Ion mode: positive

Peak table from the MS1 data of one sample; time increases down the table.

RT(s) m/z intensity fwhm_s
1009 498.911 1.2e1 4
1009 596.598 6.2e1 3
1009 562.522 5.0e1 4
1009 595.602 4.8e1 6
1009 534.493 4.1e1 13
1009 555.564 3.1e1 5
1009 742.683 2.8e1 8
1009 482.464 1.9e1 8
1009 511.505 1.7e1 4
1010 676.672 6.0e1 12
1010 688.655 6.0e1 9
1010 658.607 5.6e1 4
1010 579.555 4.3e1 8
1010 512.506 3.1e1 6
1010 726.682 2.5e1 12
1010 197.978 1.6e1 8
1010 663.645 4.9e1 3
1010 536.523 4.7e1 5
1010 560.504 3.4e1 4
1010 598.627 2.5e1 4
1011 524.510 4.7e1 5
1011 547.504 3.1e1 4
1011 689.672 2.4e1 6
1011 399.303 2.2e1 8
1011 738.698 2.1e1 3
1011 136.026 1.2e1 5
1011 630.587 5.2e1 4
1011 591.563 4.7e1 5
1011 441.304 3.9e1 10
1011 677.666 3.8e1 6
1011 639.653 3.4e1 10
1011 687.647 3.3e1 2
1011 730.699 3.1e1 6
1011 533.479 2.8e1 7
1011 498.502 2.5e1 11
1012 664.659 6.1e1 9
1012 623.620 4.9e1 14
1012 603.557 4.1e1 12
1012 510.505 3.4e1 4
1012 714.689 3.2e1 10
1012 519.456 2.4e1 4
1012 783.709 1.8e1 7
1012 543.446 1.8e1 5
1012 515.357 1.7e1 4
1012 555.453 1.4e1 4
1012 647.618 5.3e1 15
1012 666.674 5.0e1 3
1012 665.658 5.0e1 4
1012 693.678 4.5e1 6
1012 706.722 3.4e1 7
1012 621.426 3.0e1 5
1012 712.670 2.8e1 6
1012 496.482 2.6e1 7
1012 528.550 2.3e1 9
1013 672.633 4.6e1 4
1013 391.289 3.9e1 4
1013 627.571 3.9e1 4
1013 629.572 3.5e1 5
1013 535.498 3.0e1 9
1013 699.658 2.6e1 3
1013 585.515 2.4e1 5
1013 514.525 1.7e1 8
1013 554.562 5.9e1 9
1013 732.707 4.7e1 4
1013 649.638 4.7e1 4
1013 720.699 4.2e1 3
1013 614.562 3.9e1 5
1013 628.579 3.9e1 7
1013 517.445 1.8e1 5
1014 588.549 5.9e1 11
1014 690.676 5.0e1 8
1014 670.612 4.2e1 5
1014 675.643 4.0e1 4
1014 669.604 3.9e1 9
1014 575.527 3.7e1 16
1014 716.706 3.6e1 7
1014 561.514 2.9e1 10
1014 703.678 2.8e1 8
1014 537.523 2.8e1 6
1014 304.973 2.7e1 12
1014 701.656 2.6e1 4
1014 611.622 2.6e1 8
1014 506.467 2.2e1 3
1014 217.105 2.2e1 10
1014 723.672 2.1e1 3
1014 362.929 2.1e1 4
1014 511.504 1.5e1 2
1014 185.116 1.4e1 6
1014 630.591 5.5e1 7
1014 609.609 4.8e1 14
1014 593.577 4.8e1 7
1014 600.534 3.8e1 5
1014 512.516 3.0e1 8
1014 520.483 2.7e1 4
1014 748.721 2.4e1 4
1014 774.754 2.1e1 5
1014 457.315 1.9e1 4
1014 485.367 1.7e1 4
1014 186.145 1.7e1 4
1014 537.917 1.3e1 4
1015 615.555 3.9e1 5
1015 586.526 3.9e1 12
1015 724.695 3.6e1 12
1015 215.124 3.2e1 27
1015 443.332 2.6e1 7
1015 518.461 2.6e1 7
1015 102.089 2.5e1 17
1015 523.499 2.4e1 12
1015 301.145 2.2e1 6
1015 259.155 1.5e1 3
1015 486.507 1.2e1 7
1015 702.685 4.8e1 10
1015 617.582 4.8e1 8
1015 628.566 4.5e1 7
1015 441.297 3.9e1 5
1015 494.467 2.2e1 12
1016 633.611 5.7e1 13
1016 605.571 5.0e1 7
1016 540.542 4.9e1 4
1016 686.654 4.5e1 16
1016 746.737 2.8e1 4
1016 541.557 1.9e1 4
1016 577.538 5.5e1 5
1016 616.572 5.2e1 10
1016 661.629 5.0e1 8
1016 656.604 4.1e1 5
1016 560.513 3.8e1 21
1016 549.511 3.4e1 4
1016 687.661 3.3e1 7
1016 621.442 3.1e1 3
1016 712.664 2.6e1 3
1016 639.538 2.3e1 4
1016 625.539 2.1e1 4
1016 482.466 1.8e1 3
1016 326.879 1.7e1 5
1017 149.025 2.7e1 12
1017 732.741 2.5e1 5
1017 532.487 2.4e1 5
1017 633.597 4.6e1 5
1017 730.702 3.3e1 3
1017 480.446 1.7e1 10
1018 563.540 3.0e1 3
1018 821.540 2.7e1 10
1018 623.628 4.2e1 3
1018 680.697 3.4e1 5
1019 698.662 5.5e1 9
1019 303.303 5.3e1 4
1019 254.246 3.8e1 4
1019 211.171 3.3e1 3
1019 506.477 2.1e1 5
1019 557.492 1.8e1 2
1020 175.148 5.2e1 3
1020 627.551 3.2e1 6
1020 304.312 2.7e1 4
1020 651.547 2.7e1 4
1020 103.957 2.3e1 11
1020 975.545 1.7e1 4
1020 1066.569 1.4e1 3
1020 644.612 5.2e1 8
1020 193.155 3.0e1 5
1020 641.571 3.0e1 6
1020 471.307 1.5e1 6
1021 1027.555 4.5e1 7
1021 593.403 3.8e1 4
1021 539.529 2.8e1 4
1021 546.511 2.4e1 5
1022 652.668 5.2e1 11
1022 934.509 4.4e1 4
1022 615.560 4.0e1 8
1022 673.641 3.4e1 4
1022 691.681 2.7e1 3
1022 738.703 2.5e1 5
1022 721.619 2.0e1 5
1022 561.507 3.5e1 7
1022 639.654 3.5e1 5
1022 726.670 3.4e1 4
1022 779.491 2.9e1 4
1022 506.461 2.1e1 6
1023 595.589 5.8e1 15
1023 579.558 5.4e1 5
1023 577.539 4.6e1 6
1023 893.481 4.2e1 4
1023 229.141 3.6e1 5
1023 542.553 2.9e1 6
1023 518.467 2.6e1 4
1023 509.489 2.0e1 3
1023 822.529 1.3e1 8
1023 619.588 5.8e1 7
1023 893.490 5.6e1 5
1023 656.608 5.0e1 2
1023 684.630 4.8e1 8
1023 560.508 4.1e1 3
1023 718.715 4.0e1 6
1023 736.703 3.7e1 4
1023 766.728 2.1e1 10
1023 124.089 1.8e1 4
1023 605.910 1.7e1 3
1024 692.696 6.3e1 9
1024 744.735 4.4e1 7
1024 498.502 3.7e1 4
1024 854.465 2.7e1 8
1024 528.553 2.1e1 5
1024 355.273 1.5e1 5
1024 470.481 1.4e1 4
1024 688.655 6.2e1 6
1024 554.555 6.0e1 5
1024 600.549 5.4e1 8
1024 628.577 4.8e1 12
1024 601.546 4.3e1 10
1024 687.655 3.9e1 2
1024 731.715 3.4e1 3
1024 506.477 2.8e1 5
1024 915.465 2.5e1 8
1024 485.357 1.4e1 3
1025 609.613 6.1e1 6
1025 666.685 5.5e1 9
1025 738.692 3.5e1 5
1025 598.520 3.4e1 6
1025 561.516 3.1e1 5
1025 484.484 2.5e1 6
1025 516.447 1.4e1 5
1025 797.754 1.2e1 5
1025 688.666 6.2e1 4
1025 591.568 6.1e1 10
1025 686.642 5.7e1 10
1025 675.660 5.4e1 6
1025 629.575 5.1e1 7
1025 539.538 4.5e1 9
1025 685.644 3.9e1 6
1025 860.624 3.1e1 3
1025 764.774 2.1e1 5
1025 710.517 2.0e1 4
1025 365.888 1.7e1 4
1026 704.706 6.1e1 4
1026 853.462 3.9e1 6
1026 520.481 3.3e1 18
1026 541.552 2.4e1 4
1026 478.439 1.5e1 6
1026 694.499 6.2e1 6
1026 614.557 5.9e1 6
1026 724.697 4.5e1 5
1026 129.990 4.2e1 30
1026 730.706 4.0e1 3
1026 399.307 3.6e1 8
1026 653.679 3.4e1 7
1026 558.488 3.0e1 8
1026 713.678 2.9e1 5
1026 934.518 2.8e1 6
1026 533.480 2.6e1 5
1026 540.432 1.6e1 3
1027 605.577 5.8e1 3
1027 766.551 5.2e1 4
1027 725.669 2.9e1 7
1027 740.680 2.7e1 8
1027 566.895 2.7e1 3
1027 519.466 2.1e1 5
1027 326.881 1.8e1 3
1027 603.558 6.3e1 18
1027 633.608 5.9e1 10
1027 702.684 5.5e1 3
1027 747.533 4.7e1 8
1027 700.663 4.5e1 8
1027 215.128 3.5e1 21
1027 546.502 3.4e1 5
1027 685.627 3.3e1 6
1027 571.486 3.2e1 15
1027 556.583 3.2e1 4
1027 464.382 3.0e1 8
1027 527.545 2.6e1 5
1027 102.093 1.9e1 5
1027 450.390 1.7e1 5
1027 542.442 1.4e1 4
1028 684.641 5.3e1 7
1028 575.522 4.5e1 9
1028 653.664 4.4e1 5
1028 695.502 2.7e1 5
1028 860.597 2.5e1 6
1028 821.562 2.3e1 5
1028 414.272 2.1e1 12
1028 579.562 5.5e1 3
1028 683.614 3.8e1 8
1028 756.732 3.0e1 6
1028 695.634 3.0e1 5
1028 686.212 2.5e1 3
1028 689.160 2.2e1 4
1028 681.707 2.2e1 6
1028 796.764 1.9e1 4
1028 488.371 1.8e1 4
1028 977.740 1.4e1 4
1029 682.660 6.3e1 8
1029 628.569 5.6e1 4
1029 656.597 5.4e1 4
1029 524.519 5.1e1 9
1029 669.610 4.8e1 6
1029 522.496 4.6e1 17
1029 679.694 3.8e1 9
1029 760.733 3.6e1 7
1029 229.144 3.4e1 14
1029 393.304 2.7e1 4
1029 484.482 2.4e1 4
1029 709.740 1.8e1 4
1029 699.212 1.6e1 5
1029 659.628 5.2e1 4
1029 684.205 3.8e1 7
1029 570.595 3.7e1 12
1029 933.513 3.3e1 6
1029 725.698 3.1e1 4
1029 494.464 2.9e1 10
1029 518.465 2.5e1 7
1029 501.871 1.3e1 4
1030 716.689 6.2e1 4
1030 273.167 4.7e1 33
1030 746.728 3.7e1 3
1030 571.500 2.8e1 5
1030 768.724 2.0e1 4
1030 170.096 1.4e1 8
1030 656.604 5.6e1 3
1030 589.540 5.4e1 8
1030 673.635 5.1e1 10
1030 362.930 4.7e1 6
1030 748.722 4.0e1 6
1030 556.567 4.0e1 8
1030 182.191 3.5e1 16
1030 697.649 3.4e1 5
1030 525.512 3.2e1 8
1030 527.529 2.3e1 7
1031 661.631 6.0e1 11
1031 718.702 5.8e1 13
1031 601.548 4.9e1 5
1031 597.606 4.2e1 13
1031 549.513 4.1e1 11
1031 569.582 3.8e1 13
1031 599.517 3.8e1 8
1031 681.598 3.6e1 4
1031 697.638 3.2e1 7
1031 619.448 3.1e1 6
1031 528.551 2.4e1 6
1031 468.459 1.8e1 7
1031 465.395 1.7e1 6
1031 543.577 1.3e1 7
1032 574.527 6.1e1 23
1032 711.658 3.6e1 8
1032 401.941 3.5e1 11
1032 750.729 3.3e1 6
1032 547.497 3.1e1 5
1032 611.514 2.8e1 4
1032 713.669 2.7e1 4
1032 545.473 2.3e1 6
1032 498.907 2.3e1 7
1032 530.838 1.5e1 11
1032 732.711 6.3e1 4
1032 666.688 6.3e1 3
1032 593.570 6.2e1 3
1032 642.588 5.9e1 17
1032 508.481 4.2e1 13
1032 701.668 4.0e1 11
1032 572.515 3.6e1 12
1032 765.526 2.3e1 6
1032 500.512 1.8e1 9
1032 497.473 1.6e1 6
1033 487.363 4.7e1 14
1033 469.921 4.1e1 10
1033 583.600 3.8e1 3
1033 625.653 3.6e1 5
1033 802.790 2.5e1 6
1033 507.464 2.5e1 5
1033 102.092 1.8e1 3
1033 557.575 1.2e1 4
1033 430.914 6.3e1 19
1033 670.621 5.3e1 12
1033 657.604 4.5e1 13
1033 420.327 4.1e1 5
1033 623.451 3.8e1 4
1033 766.726 2.8e1 4
1033 537.917 2.1e1 4
1034 443.326 6.0e1 5
1034 722.690 5.3e1 8
1034 577.540 5.2e1 21
1034 627.578 4.8e1 4
1034 570.588 4.7e1 4
1034 724.690 4.5e1 4
1034 575.531 4.2e1 5
1034 681.608 4.2e1 4
1034 573.514 3.9e1 4
1034 561.508 3.8e1 8
1034 613.540 3.7e1 2
1034 422.334 3.7e1 4
1034 559.488 3.2e1 9
1034 748.774 2.8e1 5
1034 339.347 2.4e1 7
1034 617.576 5.9e1 22
1034 577.546 5.7e1 15
1034 704.713 4.8e1 4
1034 687.644 4.8e1 11
1034 708.743 3.5e1 3
1034 498.502 3.2e1 7
1034 772.743 3.0e1 7
1034 758.723 3.0e1 5
1034 570.467 2.7e1 4
1034 605.907 2.3e1 7
